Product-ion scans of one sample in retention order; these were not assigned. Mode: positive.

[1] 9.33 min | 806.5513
<pre>
[806.5610 11]
[804.4518 7]
[792.5043 6]
[784.5792 9]
[772.5468 6]
[751.4561 10]
[628.4760 10]
[545.3920 6]
[507.3309 6]
[455.3471 6]
[437.7516 7]
[275.1932 6]
[242.1151 7]
[228.1110 6]
[186.1148 7]
[186.0850 7]
[185.0766 15]
[184.0729 100]
[183.9732 8]
[157.0632 8]
[125.0016 6]
[86.0971 14]
</pre>

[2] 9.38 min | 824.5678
<pre>
[824.5670 11]
[763.4752 8]
[664.5048 8]
[654.4882 8]
[643.4942 8]
[638.6879 9]
[638.5871 11]
[636.3687 9]
[485.3437 10]
[483.2483 8]
[478.3230 8]
[436.3631 9]
[341.3057 11]
[279.2108 8]
[199.1375 8]
[199.1095 9]
[186.0739 8]
[185.0790 9]
[184.1061 11]
[184.0736 100]
[121.0713 10]
[95.0861 10]
</pre>

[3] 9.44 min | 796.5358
<pre>
[796.5405 8]
[794.4688 10]
[793.5220 12]
[775.2894 9]
[669.9310 7]
[657.5047 10]
[639.4944 9]
[638.4801 16]
[637.4852 10]
[625.5435 7]
[613.4663 7]
[499.2586 7]
[341.3011 7]
[339.2909 9]
[315.2117 8]
[313.2675 12]
[283.2020 11]
[189.1260 7]
[187.1003 7]
[184.0723 100]
[124.9990 7]
[56.0041 8]
</pre>

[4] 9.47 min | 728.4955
<pre>
[728.4982 13]
[713.6303 15]
[688.4730 12]
[687.4800 15]
[687.4415 31]
[686.4401 58]
[685.4316 100]
[685.1180 12]
[679.3237 12]
[605.2676 12]
[553.3313 11]
[515.1877 14]
[475.3849 11]
[255.1533 14]
[244.1733 14]
[233.1748 12]
[215.1433 23]
[204.0884 15]
[186.1230 13]
[118.1021 11]
[117.0904 13]
[87.0618 12]
</pre>

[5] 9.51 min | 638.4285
<pre>
[636.4304 88]
[635.4440 45]
[635.3902 64]
[631.4046 55]
[589.3522 46]
[574.3634 48]
[502.1905 55]
[457.2877 42]
[425.2486 48]
[360.2482 46]
[342.3436 45]
[322.9277 48]
[319.2140 63]
[287.1908 61]
[267.2611 43]
[229.1419 45]
[204.1350 48]
[203.1241 77]
[202.1449 52]
[200.1212 100]
[136.0119 48]
[87.0434 46]
</pre>

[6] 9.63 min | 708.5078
<pre>
[708.5057 25]
[705.4824 14]
[705.4268 17]
[664.4509 39]
[663.4490 68]
[608.3962 53]
[607.3871 91]
[551.3276 100]
[496.2734 19]
[495.2673 83]
[417.2351 17]
[405.2628 15]
[397.2791 16]
[383.1902 14]
[343.2410 14]
[313.2441 18]
[273.2177 14]
[184.0753 42]
[176.1577 13]
[135.0743 13]
[117.0910 15]
[86.0979 14]
</pre>

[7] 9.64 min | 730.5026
<pre>
[728.4904 20]
[727.4748 15]
[725.1664 11]
[688.4368 22]
[687.4360 82]
[686.4363 100]
[685.4333 76]
[596.1072 10]
[592.5840 10]
[590.5823 10]
[573.4942 11]
[531.7546 10]
[508.8893 11]
[489.3542 11]
[337.2716 10]
[277.2112 11]
[214.0494 11]
[192.1091 13]
[184.0712 33]
[164.9215 11]
[123.1272 12]
[89.0575 13]
</pre>

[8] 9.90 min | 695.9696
<pre>
[693.4868 53]
[665.9086 29]
[663.4553 54]
[608.3126 30]
[506.3504 29]
[399.2828 26]
[377.2562 37]
[359.1998 31]
[345.7206 32]
[320.2103 27]
[317.1310 27]
[316.2011 46]
[261.1657 38]
[257.8048 37]
[242.3005 34]
[223.8169 36]
[204.1307 57]
[203.1294 46]
[200.1185 100]
[161.0894 27]
[137.1058 31]
[87.0425 73]
</pre>

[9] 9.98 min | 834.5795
<pre>
[834.5842 9]
[698.4806 7]
[679.4677 8]
[670.2294 7]
[651.3540 7]
[593.8092 7]
[585.3336 7]
[516.3065 7]
[511.6107 7]
[404.2512 9]
[357.2019 7]
[341.2952 12]
[315.1905 6]
[258.1623 7]
[256.9055 7]
[229.1416 7]
[185.0759 6]
[184.0728 100]
[183.9136 7]
[173.0400 9]
[146.9836 7]
[117.0888 7]
</pre>

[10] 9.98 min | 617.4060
<pre>
[617.4009 100]
[615.5815 45]
[615.4942 15]
[615.4457 11]
[415.3094 11]
[398.2273 13]
[387.2328 15]
[372.2463 11]
[371.2269 11]
[369.7958 12]
[353.1153 12]
[321.1228 11]
[310.1785 15]
[255.1532 11]
[233.9179 11]
[216.1664 13]
[190.9018 28]
[161.0972 11]
[157.1205 13]
[140.9616 12]
[100.1310 17]
[90.9757 12]
</pre>

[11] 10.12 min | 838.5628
<pre>
[823.5622 11]
[806.5814 12]
[782.5240 11]
[779.4753 11]
[746.5091 11]
[685.5960 11]
[571.3750 10]
[522.8951 11]
[480.6823 10]
[441.8282 10]
[430.9157 10]
[284.8156 12]
[203.1209 13]
[190.1526 12]
[186.0794 16]
[185.0760 22]
[184.0729 100]
[180.9068 12]
[179.1252 15]
[146.9787 12]
[117.0910 26]
[86.0961 13]
</pre>

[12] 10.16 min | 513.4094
<pre>
[513.4131 100]
[506.6129 8]
[469.3389 9]
[469.3001 8]
[431.2693 8]
[400.2833 10]
[379.7767 8]
[371.3250 12]
[337.8078 10]
[336.8047 12]
[321.1002 8]
[291.2312 9]
[284.1710 11]
[268.2652 8]
[265.8354 8]
[242.8540 8]
[191.0274 10]
[187.1542 14]
[182.8956 13]
[155.0685 9]
[146.9061 11]
[146.0401 9]
</pre>

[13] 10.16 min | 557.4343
<pre>
[557.4363 100]
[555.4071 11]
[550.1819 16]
[524.5585 12]
[487.6706 17]
[451.0079 14]
[424.6938 14]
[421.0393 11]
[420.3299 12]
[372.1299 12]
[352.8899 11]
[284.8172 29]
[265.1357 11]
[231.9268 12]
[189.1036 15]
[184.8876 14]
[162.9113 14]
[160.1166 13]
[145.1023 13]
[140.9634 14]
[135.0833 14]
[80.9462 18]
</pre>

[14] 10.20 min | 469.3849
<pre>
[469.3849 100]
[467.2281 9]
[464.8893 8]
[425.3506 10]
[399.3106 9]
[390.3917 7]
[378.3419 9]
[367.0750 13]
[360.9084 12]
[315.9816 11]
[301.8915 13]
[300.7804 8]
[290.7946 8]
[254.2457 11]
[198.9833 9]
[184.9206 9]
[184.8936 24]
[154.0878 11]
[148.1960 10]
[128.9516 9]
[82.9529 10]
[81.8809 11]
</pre>

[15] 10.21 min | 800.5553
<pre>
[773.5747 16]
[689.4582 14]
[657.4921 15]
[641.5275 15]
[623.5190 13]
[520.4161 14]
[431.7331 13]
[397.2913 13]
[365.2264 15]
[341.3093 15]
[313.2878 25]
[309.0938 13]
[244.0736 13]
[241.1909 14]
[203.1277 15]
[185.0739 28]
[184.8828 13]
[184.0738 100]
[183.0789 13]
[119.9998 14]
[109.0993 13]
[101.1000 14]
</pre>

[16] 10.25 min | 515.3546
<pre>
[515.3524 100]
[513.4613 14]
[513.4178 38]
[469.3224 41]
[462.7837 14]
[453.8090 16]
[336.8090 17]
[289.7858 18]
[287.3174 17]
[286.3008 17]
[283.2615 16]
[280.8778 15]
[262.9244 17]
[256.2723 15]
[251.1115 14]
[231.0991 18]
[230.9330 19]
[191.0970 22]
[170.0463 18]
[132.0994 17]
[114.0546 18]
[111.9604 17]
</pre>

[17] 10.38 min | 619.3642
<pre>
[619.3668 100]
[617.3984 35]
[617.1486 11]
[595.8929 12]
[594.9083 12]
[573.3925 14]
[565.3741 11]
[559.5424 11]
[553.3575 12]
[435.3621 11]
[404.7903 11]
[367.2875 11]
[343.7527 13]
[318.7573 14]
[309.0792 12]
[284.8116 10]
[252.0155 11]
[217.1459 16]
[202.8939 12]
[198.1090 12]
[95.0839 13]
[80.9481 12]
</pre>

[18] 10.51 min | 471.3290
<pre>
[471.3301 100]
[469.3962 32]
[429.3577 8]
[428.3820 12]
[427.3336 13]
[427.2760 10]
[425.3197 15]
[407.2870 9]
[379.2980 9]
[362.2015 9]
[345.2739 11]
[333.0073 9]
[304.1584 10]
[289.7856 8]
[289.1903 13]
[247.0987 14]
[243.8627 14]
[192.8982 18]
[186.8994 9]
[185.0073 15]
[184.8938 12]
[162.9392 8]
</pre>

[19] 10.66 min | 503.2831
<pre>
[503.2825 100]
[501.3324 8]
[500.4057 9]
[461.4116 8]
[458.2822 8]
[457.2765 25]
[445.2571 8]
[401.2835 12]
[399.1758 9]
[343.2231 8]
[286.8153 9]
[246.0404 9]
[237.0659 8]
[200.1122 8]
[184.8919 10]
[184.0782 13]
[174.9491 10]
[168.0689 11]
[165.9317 8]
[152.0809 8]
[148.9375 12]
[107.9654 8]
</pre>

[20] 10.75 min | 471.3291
<pre>
[471.3271 100]
[469.4483 14]
[469.3796 15]
[469.3323 8]
[428.3080 13]
[427.2924 10]
[426.8077 10]
[359.8409 16]
[355.8736 15]
[334.7398 10]
[302.8666 14]
[269.1101 16]
[213.0476 12]
[213.0159 14]
[207.1354 18]
[190.9018 10]
[184.8802 11]
[176.0894 9]
[154.0879 17]
[142.9368 15]
[135.0079 15]
[80.9465 13]
</pre>

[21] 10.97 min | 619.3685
<pre>
[619.3671 100]
[617.5844 13]
[616.5654 18]
[595.4045 10]
[580.0703 15]
[533.3239 14]
[506.1226 11]
[488.3221 10]
[382.8912 11]
[313.1825 12]
[309.1289 15]
[285.8230 10]
[275.0414 10]
[256.8483 13]
[241.0336 12]
[240.8485 11]
[216.9298 10]
[176.0630 10]
[138.9087 11]
[133.0056 9]
[87.0413 11]
[80.9429 10]
</pre>

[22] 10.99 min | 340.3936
<pre>
[340.3929 100]
[338.3622 5]
[307.2379 13]
[300.1400 9]
[297.3364 12]
[297.1788 9]
[296.3056 9]
[295.1809 9]
[201.1091 10]
[172.0325 11]
[133.1135 11]
</pre>

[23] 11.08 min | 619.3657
<pre>
[619.3663 100]
[617.3840 21]
[616.5822 14]
[599.6610 12]
[575.3640 12]
[574.3631 25]
[573.3774 14]
[559.5156 13]
[553.3820 31]
[551.3827 12]
[520.3301 16]
[489.3989 12]
[339.3195 14]
[314.1820 22]
[313.1789 45]
[263.1981 15]
[249.0648 13]
[216.9257 25]
[212.0477 13]
[204.1422 12]
[140.8506 16]
[82.9402 11]
</pre>

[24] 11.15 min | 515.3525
<pre>
[515.3523 100]
[513.3610 11]
[469.3485 12]
[408.7961 11]
[381.8218 14]
[379.2818 11]
[371.2684 13]
[363.7953 21]
[321.0545 13]
[313.8366 12]
[313.1609 12]
[294.1292 14]
[256.2621 14]
[228.2397 12]
[180.1055 13]
[174.8779 15]
[170.0900 12]
[167.9193 12]
[137.0592 11]
[95.0860 11]
[90.9755 14]
[80.9446 14]
</pre>

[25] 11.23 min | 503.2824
<pre>
[503.2796 100]
[501.4181 15]
[501.3782 13]
[501.3380 19]
[457.2729 31]
[455.3133 10]
[404.1994 10]
[377.2640 11]
[369.3866 12]
[335.8315 9]
[290.9675 12]
[275.0182 12]
[255.1276 11]
[247.0859 14]
[217.0823 11]
[176.0656 11]
[166.0878 12]
[163.0025 11]
[158.9696 12]
[134.9959 12]
[132.9867 11]
[105.1186 18]
</pre>

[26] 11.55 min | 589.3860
<pre>
[587.5494 100]
[565.8917 12]
[533.3204 11]
[523.9921 12]
[498.9178 13]
[447.0170 10]
[424.8228 11]
[418.9881 11]
[328.2005 12]
[317.9287 11]
[315.9575 11]
[283.2650 26]
[281.9016 13]
[250.9478 13]
[226.9506 17]
[218.9258 11]
[216.9254 23]
[206.1383 11]
[200.1209 11]
[176.0738 12]
[164.9348 12]
[115.0780 12]
</pre>

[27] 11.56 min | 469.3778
<pre>
[469.3744 56]
[467.4092 44]
[467.3619 40]
[399.2197 39]
[388.1214 36]
[335.9266 53]
[332.9638 42]
[299.2314 47]
[287.1732 100]
[268.3054 51]
[217.0470 33]
[214.9465 44]
[185.8871 34]
[184.9776 53]
[176.0684 68]
[174.0092 35]
[165.1670 52]
[162.0549 43]
[135.0284 55]
[123.1142 40]
[98.9174 48]
[73.0221 32]
</pre>

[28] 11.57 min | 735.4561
<pre>
[735.4576 100]
[732.9536 11]
[691.9458 13]
[595.4048 10]
[592.3723 15]
[510.0615 10]
[499.2016 12]
[438.2759 12]
[429.0860 10]
[405.9482 13]
[338.0577 11]
[337.9590 13]
[323.8644 13]
[255.0517 11]
[245.9096 10]
[226.9504 21]
[216.9198 18]
[203.9776 11]
[197.1148 12]
[177.1250 12]
[163.0001 12]
[87.0451 15]
</pre>

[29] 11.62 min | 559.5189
<pre>
[559.5168 100]
[557.4844 15]
[557.1052 19]
[536.9717 14]
[495.7571 11]
[398.0294 14]
[378.9191 13]
[368.0552 12]
[354.9014 14]
[353.0410 13]
[312.8382 12]
[294.8635 11]
[293.1116 11]
[287.1525 12]
[284.9088 13]
[284.8497 11]
[226.9531 37]
[187.9936 13]
[177.1199 14]
[177.0617 12]
[143.1747 12]
[90.9751 11]
</pre>

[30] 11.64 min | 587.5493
<pre>
[587.5468 100]
[585.5393 18]
[585.4768 15]
[572.6811 15]
[568.8913 14]
[568.3414 13]
[514.5229 17]
[501.0269 17]
[434.3257 13]
[414.9759 15]
[405.1662 14]
[385.2002 16]
[384.8569 14]
[323.9957 15]
[279.0872 18]
[254.8921 14]
[252.8777 16]
[247.2104 18]
[237.8831 15]
[216.9293 16]
[177.0477 18]
[162.9919 16]
</pre>

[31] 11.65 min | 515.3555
<pre>
[473.2706 62]
[471.3827 52]
[470.3431 52]
[449.1990 83]
[415.8470 57]
[415.8145 57]
[387.1612 77]
[373.1892 54]
[354.8008 55]
[307.2367 58]
[285.8121 52]
[283.2652 100]
[256.2681 60]
[255.0635 72]
[245.0803 55]
[242.8457 64]
[212.2439 63]
[187.1516 60]
[184.8965 64]
[181.0856 63]
[176.0625 57]
[158.9868 75]
</pre>

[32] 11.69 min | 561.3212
<pre>
[561.3240 82]
[559.5116 100]
[559.3796 48]
[559.2894 14]
[558.4951 12]
[526.3641 10]
[515.3920 10]
[515.3141 24]
[514.4651 11]
[458.1588 10]
[369.7952 10]
[357.1492 10]
[339.1324 12]
[335.1140 12]
[333.1591 13]
[228.8829 12]
[226.9544 11]
[200.8635 11]
[190.9702 11]
[184.8826 10]
[133.0008 14]
[120.9947 11]
</pre>

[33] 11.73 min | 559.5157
<pre>
[559.5171 100]
[557.4589 14]
[557.4241 11]
[557.3887 11]
[515.3218 16]
[435.4636 14]
[355.1496 12]
[354.8811 11]
[352.8992 10]
[333.1057 10]
[328.2403 10]
[297.2784 11]
[286.9875 11]
[283.1146 11]
[268.8171 11]
[243.2891 13]
[216.9265 10]
[190.9735 11]
[162.0505 13]
[141.0798 15]
[135.0032 13]
[89.0672 12]
</pre>

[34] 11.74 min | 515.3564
<pre>
[515.3536 100]
[513.4212 10]
[513.3510 13]
[469.3005 8]
[423.2757 8]
[411.2769 8]
[408.8054 9]
[383.3238 10]
[354.2897 12]
[338.8041 10]
[283.2675 13]
[282.8771 8]
[275.1243 9]
[256.2725 10]
[254.8742 9]
[238.0099 10]
[182.8965 14]
[176.0630 10]
[158.9663 13]
[148.9208 9]
[120.9864 12]
[90.9777 12]
</pre>

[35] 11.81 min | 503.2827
<pre>
[503.2794 100]
[501.3767 18]
[478.8091 17]
[457.2722 45]
[445.4153 22]
[443.2782 20]
[423.5028 21]
[386.7584 17]
[344.1766 17]
[333.1078 17]
[320.8689 22]
[301.2074 17]
[282.2109 17]
[269.0702 21]
[210.1179 20]
[201.0971 18]
[184.8878 17]
[181.0000 19]
[168.0736 18]
[162.9970 17]
[151.0307 17]
[134.9997 18]
</pre>

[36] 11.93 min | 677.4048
<pre>
[677.4078 100]
[674.5942 10]
[611.4777 12]
[607.3752 11]
[607.2675 11]
[588.5400 10]
[542.9697 11]
[528.4861 12]
[486.9644 12]
[471.0462 11]
[409.2659 11]
[406.3235 11]
[358.7433 10]
[330.9960 9]
[318.1011 10]
[297.0954 10]
[291.2450 15]
[283.0798 12]
[238.8990 10]
[226.9529 11]
[190.9232 11]
[106.9689 12]
</pre>

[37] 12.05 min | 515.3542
<pre>
[515.3547 100]
[513.4208 23]
[489.8080 12]
[477.2371 10]
[469.3198 12]
[415.8117 12]
[336.8159 11]
[303.9710 11]
[285.2117 11]
[269.0024 12]
[257.2658 13]
[244.8414 24]
[213.0069 11]
[211.0502 12]
[176.0664 22]
[167.0911 11]
[162.0573 12]
[160.0367 12]
[158.9607 11]
[129.0329 10]
[113.0694 13]
[90.9757 13]
</pre>

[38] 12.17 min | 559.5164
<pre>
[559.5191 100]
[557.3721 9]
[494.0099 10]
[437.1904 10]
[421.2246 10]
[389.9563 10]
[365.0255 10]
[357.1541 10]
[330.8393 14]
[318.2653 9]
[300.9995 12]
[285.8165 10]
[275.0515 11]
[270.9787 9]
[258.9427 10]
[242.9634 9]
[242.9293 10]
[226.9469 24]
[218.9146 13]
[217.9206 12]
[216.9226 10]
[200.9568 9]
</pre>

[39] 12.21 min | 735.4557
<pre>
[735.4573 100]
[733.5009 15]
[641.4152 13]
[578.9567 13]
[531.3350 15]
[517.2707 13]
[472.8882 15]
[438.7970 17]
[436.8792 15]
[429.2926 14]
[392.8712 13]
[319.2205 15]
[304.0133 16]
[301.0020 16]
[296.8640 13]
[284.8133 13]
[243.9346 16]
[226.9504 22]
[216.9252 13]
[212.9929 14]
[158.9710 26]
[131.0348 17]
</pre>

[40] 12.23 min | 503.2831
<pre>
[503.2824 100]
[501.3388 13]
[458.2813 16]
[457.2751 21]
[455.9872 15]
[411.2595 15]
[399.2315 25]
[371.1612 12]
[349.3260 14]
[346.2381 13]
[272.9747 12]
[231.0654 15]
[227.9576 13]
[200.8522 13]
[185.8895 12]
[168.8918 14]
[168.1074 18]
[150.0699 12]
[133.0237 12]
[107.9656 14]
[104.0113 18]
[90.9755 13]
</pre>

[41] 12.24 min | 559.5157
<pre>
[559.5161 100]
[557.4388 12]
[515.3295 15]
[457.2893 9]
[450.9794 9]
[357.0703 9]
[316.8159 10]
[310.8330 10]
[310.3005 11]
[284.9854 10]
[243.2822 11]
[230.9929 10]
[226.9510 25]
[226.1155 10]
[225.0735 11]
[216.9149 10]
[200.9480 12]
[175.0225 14]
[162.9948 10]
[148.9834 9]
[110.0731 10]
[90.9755 22]
</pre>

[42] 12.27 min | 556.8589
<pre>
[553.8559 40]
[553.3592 48]
[553.3166 34]
[515.3405 34]
[508.9526 37]
[462.8942 38]
[352.8946 34]
[302.8594 44]
[284.8827 38]
[256.9087 38]
[254.2488 44]
[251.0072 36]
[226.9539 94]
[222.9761 40]
[216.9237 100]
[206.8921 36]
[167.8885 48]
[137.1454 41]
[109.0702 47]
[104.9964 38]
[89.0820 38]
[87.0468 42]
</pre>

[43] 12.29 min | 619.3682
<pre>
[619.3677 100]
[617.5799 20]
[616.7022 16]
[616.5937 13]
[557.4874 12]
[524.8255 12]
[481.3157 18]
[480.3263 17]
[469.0056 17]
[418.9640 18]
[378.2927 13]
[341.2968 12]
[312.8630 12]
[295.9946 15]
[284.9203 12]
[283.9883 12]
[229.0009 15]
[213.1321 14]
[202.9912 13]
[193.1223 12]
[162.9953 13]
[90.9768 12]
</pre>

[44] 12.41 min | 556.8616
<pre>
[554.4163 86]
[554.3601 74]
[553.3444 51]
[510.4293 57]
[509.5074 63]
[423.7658 59]
[319.0386 64]
[300.1948 50]
[286.9028 58]
[282.8231 51]
[278.0662 56]
[272.2857 58]
[226.9894 62]
[226.9512 71]
[218.9488 65]
[218.9212 100]
[216.9227 86]
[206.1209 53]
[164.9269 53]
[158.9647 86]
[134.0875 50]
[82.9475 58]
</pre>

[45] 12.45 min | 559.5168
<pre>
[559.5185 100]
[557.5136 13]
[531.2889 9]
[516.3362 13]
[515.3167 15]
[513.4662 10]
[482.5636 13]
[452.4002 12]
[434.9161 12]
[423.0425 10]
[394.9856 10]
[358.8804 13]
[343.9717 11]
[323.0032 9]
[265.0983 9]
[252.9705 10]
[226.9510 19]
[218.9198 10]
[216.9234 21]
[201.0472 12]
[175.0151 9]
[158.9624 19]
</pre>

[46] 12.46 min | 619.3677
<pre>
[619.3598 100]
[617.5958 13]
[617.4145 18]
[616.5779 15]
[574.3689 14]
[516.3214 13]
[501.3229 15]
[464.9075 12]
[455.1866 14]
[369.1315 13]
[318.9504 14]
[273.2185 13]
[233.1861 14]
[232.8917 11]
[226.9479 14]
[216.9259 16]
[209.1201 13]
[208.9276 14]
[168.0795 12]
[158.0165 11]
[120.9885 15]
[70.0249 12]
</pre>

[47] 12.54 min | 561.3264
<pre>
[561.3239 96]
[559.5164 100]
[559.3814 97]
[558.0124 15]
[524.3375 20]
[515.3176 23]
[433.7681 17]
[355.2290 15]
[322.9600 15]
[317.0005 15]
[280.9610 17]
[279.1015 15]
[261.0645 17]
[226.9476 15]
[218.9194 17]
[213.0099 15]
[195.0661 17]
[176.0684 19]
[148.9400 16]
[134.0232 15]
[103.0179 16]
[90.9776 28]
</pre>

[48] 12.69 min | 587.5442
<pre>
[587.5467 100]
[585.4359 15]
[547.0026 14]
[494.9500 15]
[467.5367 17]
[461.2953 13]
[417.2063 12]
[381.8952 12]
[381.0333 17]
[351.0033 15]
[316.1896 11]
[285.0869 12]
[283.2606 13]
[283.0231 14]
[226.9496 13]
[216.9260 40]
[158.9618 23]
[137.0614 18]
[134.0194 14]
[120.0039 15]
[107.9663 13]
[78.9716 17]
</pre>

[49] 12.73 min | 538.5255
<pre>
[427.8283 10]
[381.8087 14]
[344.2303 11]
[336.8080 10]
[285.2965 10]
[283.2866 14]
[282.2783 34]
[274.2780 14]
[268.9478 10]
[267.0994 10]
[266.7551 11]
[265.2747 19]
[264.2681 100]
[263.1054 11]
[256.2688 15]
[253.2698 12]
[250.9703 11]
[218.9277 10]
[134.9995 11]
[107.9731 10]
[77.0425 14]
[58.9137 10]
</pre>

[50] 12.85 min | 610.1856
<pre>
[489.0564 17]
[488.8148 17]
[418.9984 51]
[415.0398 41]
[400.9875 27]
[374.0735 19]
[357.0663 30]
[356.0731 45]
[355.0714 100]
[299.0638 43]
[286.0132 25]
[285.0033 23]
[283.0516 21]
[282.0217 17]
[281.0521 20]
[276.7223 17]
[240.0957 22]
[239.0979 88]
[221.0835 36]
[167.0543 29]
[150.0508 18]
[149.0460 19]
</pre>

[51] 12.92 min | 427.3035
<pre>
[427.3024 100]
[425.4123 5]
[425.3508 12]
[418.3692 9]
[410.9737 12]
[397.1369 8]
[396.1314 11]
[360.1650 15]
[261.0707 16]
[242.8578 9]
[231.9942 7]
[228.9222 11]
[226.9483 13]
[225.1125 14]
[210.0493 10]
[209.1197 9]
[201.0186 14]
[184.8801 7]
[163.0000 13]
[158.9662 21]
[146.9958 9]
[107.9624 14]
</pre>

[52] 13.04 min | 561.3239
<pre>
[561.3204 100]
[559.5070 8]
[559.3823 34]
[558.6639 9]
[556.3500 6]
[553.8443 8]
[515.3220 21]
[514.4286 6]
[475.2927 8]
[469.3219 7]
[457.2845 13]
[457.1634 8]
[427.2668 7]
[406.3278 6]
[379.2080 10]
[354.7412 9]
[332.2017 8]
[330.8480 9]
[221.2220 7]
[158.9619 6]
[125.0180 9]
[105.0105 11]
</pre>

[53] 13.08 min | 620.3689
<pre>
[620.3692 100]
[618.3646 53]
[617.6135 55]
[617.3818 52]
[594.9089 62]
[594.8652 99]
[574.3622 65]
[573.3551 65]
[538.3989 58]
[457.2953 57]
[409.1331 54]
[350.9663 51]
[340.3487 53]
[306.1996 74]
[286.9798 78]
[218.9925 63]
[218.9176 64]
[183.0788 65]
[164.9266 62]
[158.9744 72]
[146.9353 94]
[135.0004 73]
</pre>

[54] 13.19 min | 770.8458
<pre>
[566.9626 10]
[498.8981 10]
[454.9295 10]
[450.9655 11]
[430.9095 23]
[364.9251 11]
[362.9250 45]
[362.8470 10]
[352.8857 9]
[342.3169 10]
[333.3832 10]
[310.1456 11]
[294.9396 13]
[226.9505 100]
[187.8918 11]
[184.0746 39]
[168.9017 10]
[164.9236 11]
[159.9757 10]
[159.0016 10]
[158.9657 21]
[97.1045 10]
</pre>

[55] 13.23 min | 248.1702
<pre>
[189.1205 9]
[166.9758 8]
[165.1144 13]
[161.0772 9]
[151.1022 8]
[148.1141 9]
[148.0872 14]
[137.0689 11]
[136.0839 9]
[125.9493 5]
[125.0896 10]
[124.0870 100]
[107.0621 10]
[83.0593 6]
</pre>

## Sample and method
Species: Mus musculus
Acquired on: maXis
Preparation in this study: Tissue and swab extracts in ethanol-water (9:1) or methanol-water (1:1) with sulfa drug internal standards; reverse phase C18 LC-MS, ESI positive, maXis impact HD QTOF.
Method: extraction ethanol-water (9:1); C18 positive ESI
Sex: female
Health: healthy
Extract: ethanol-water (9:1)
Genotype: specific pathogen free
Study: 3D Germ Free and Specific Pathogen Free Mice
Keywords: mouse
